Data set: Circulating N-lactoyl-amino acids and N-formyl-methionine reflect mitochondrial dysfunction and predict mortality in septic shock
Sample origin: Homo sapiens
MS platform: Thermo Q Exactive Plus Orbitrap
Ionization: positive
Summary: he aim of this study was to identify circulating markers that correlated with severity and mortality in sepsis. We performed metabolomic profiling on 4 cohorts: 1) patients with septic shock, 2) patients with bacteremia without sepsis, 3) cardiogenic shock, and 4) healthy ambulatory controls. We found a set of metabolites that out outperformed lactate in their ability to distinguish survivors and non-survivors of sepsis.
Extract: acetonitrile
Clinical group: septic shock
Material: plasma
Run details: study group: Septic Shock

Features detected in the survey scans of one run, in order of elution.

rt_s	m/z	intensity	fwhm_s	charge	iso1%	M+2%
129	677.205	9.9e4	23	-	-	-
129	888.330	9.3e4	12	-	-	-
129	326.709	8.8e4	8	-	-	-
129	994.401	8.5e4	15	-	-	-
129	562.207	7.5e4	11	-	-	-
129	535.275	6.8e4	6	-	-	-
129	92.037	6.6e4	23	-	-	-
130	743.554	6.9e4	8	-	-	-
130	164.074	6.5e4	8	-	-	-
130	858.647	5.6e4	22	-	-	-
131	104.071	3.9e5	14	-	-	-
131	143.078	3.6e5	12	-	-	-
131	359.113	8.9e4	13	-	-	-
131	820.851	7.5e4	8	-	-	-
132	578.226	4.2e5	18	-	-	-
132	130.159	3.7e5	19	-	-	-
132	257.132	3.5e5	12	-	-	-
132	740.463	3.3e5	28	-	-	-
132	549.212	2.5e5	22	-	-	-
132	697.440	1.5e5	27	-	-	-
132	906.685	1.5e5	27	-	-	-
132	898.680	1.4e5	12	-	-	-
132	872.542	1.4e5	31	1	39	-
132	936.036	1.4e5	30	-	-	-
132	301.074	1.3e5	7	-	-	-
132	167.074	1.1e5	9	-	-	-
132	686.259	1.0e5	9	-	-	-
132	599.380	8.1e4	32	-	-	-
132	794.602	6.9e4	6	-	-	-
132	577.868	6.9e4	26	-	-	-
132	799.668	6.5e4	13	-	-	-
132	556.356	6.0e4	19	-	-	-
132	256.263	5.0e4	43	-	-	-
133	379.249	8.8e5	29	2	43	-
133	489.314	7.2e5	32	-	-	-
133	511.327	5.3e5	32	2	50	-
133	784.489	2.5e5	31	-	-	-
133	348.722	1.5e5	28	-	-	-
133	565.226	1.1e5	12	-	-	-
133	979.726	1.0e5	11	-	-	-
133	486.197	6.9e4	20	-	-	-
133	483.327	6.6e4	16	-	-	-
133	569.342	6.2e4	12	-	-	-
133	872.999	5.6e4	9	-	-	-
135	533.340	3.3e5	36	-	-	-
135	251.129	6.7e4	19	-	-	-
135	302.215	5.9e4	7	-	-	-
135	179.143	5.7e4	11	-	-	-
135	330.264	5.2e4	9	-	-	-
135	325.274	5.1e4	34	-	-	-
136	467.301	8.9e5	30	2	46	-
136	544.339	5.9e5	32	-	-	-
136	492.191	2.3e5	28	1	24	-
136	555.353	2.0e5	33	2	57	-
136	546.355	1.9e5	9	-	-	-
136	670.228	1.5e5	8	-	-	-
136	758.255	1.3e5	7	-	-	-
136	856.628	8.8e4	6	-	-	-
136	810.095	8.0e4	17	-	-	-
136	202.144	6.8e4	13	-	-	-
136	212.164	5.9e4	13	-	-	-
136	499.348	5.8e4	8	-	-	-
137	169.097	6.1e5	20	1	9	-
137	323.042	3.5e5	26	-	-	-
137	398.078	1.2e5	39	-	-	-
138	371.170	5.8e5	25	1	21	-
138	353.159	3.9e5	25	1	20	-
138	177.066	2.7e5	16	-	-	-
138	478.293	2.6e5	29	1	29	-
138	910.315	2.2e5	8	1	54	-
138	194.066	1.9e5	26	-	-	-
138	328.248	1.8e5	24	-	-	-
138	894.320	1.8e5	12	1	67	-
138	335.149	1.7e5	25	-	-	-
138	338.232	1.3e5	29	-	-	-
138	577.366	1.2e5	35	-	-	-
138	389.123	1.2e5	32	-	-	-
138	510.355	1.2e5	25	-	-	-
138	238.107	1.1e5	18	-	-	-
138	512.331	1.1e5	26	-	-	-
138	340.248	1.1e5	25	-	-	-
138	495.327	1.0e5	30	-	-	-
138	119.086	1.0e5	16	-	-	-
138	180.102	1.0e5	19	-	-	-
138	508.376	7.5e4	18	-	-	-
138	104.107	6.8e4	13	-	-	-
138	219.138	6.7e4	16	-	-	-
138	503.296	6.5e4	17	-	-	-
138	128.045	6.3e4	18	-	-	-
138	534.343	6.2e4	22	-	-	-
138	462.202	6.0e4	17	-	-	-
138	317.138	5.7e4	14	-	-	-
138	243.134	5.2e4	17	-	-	-
138	903.820	4.6e4	12	-	-	-
139	183.113	4.0e5	13	-	-	-
139	136.039	2.2e5	11	-	-	-
139	542.322	2.0e5	10	1	24	-
139	526.292	2.0e5	18	1	30	-
139	480.309	1.8e5	20	1	28	-
139	154.050	1.5e5	10	-	-	-
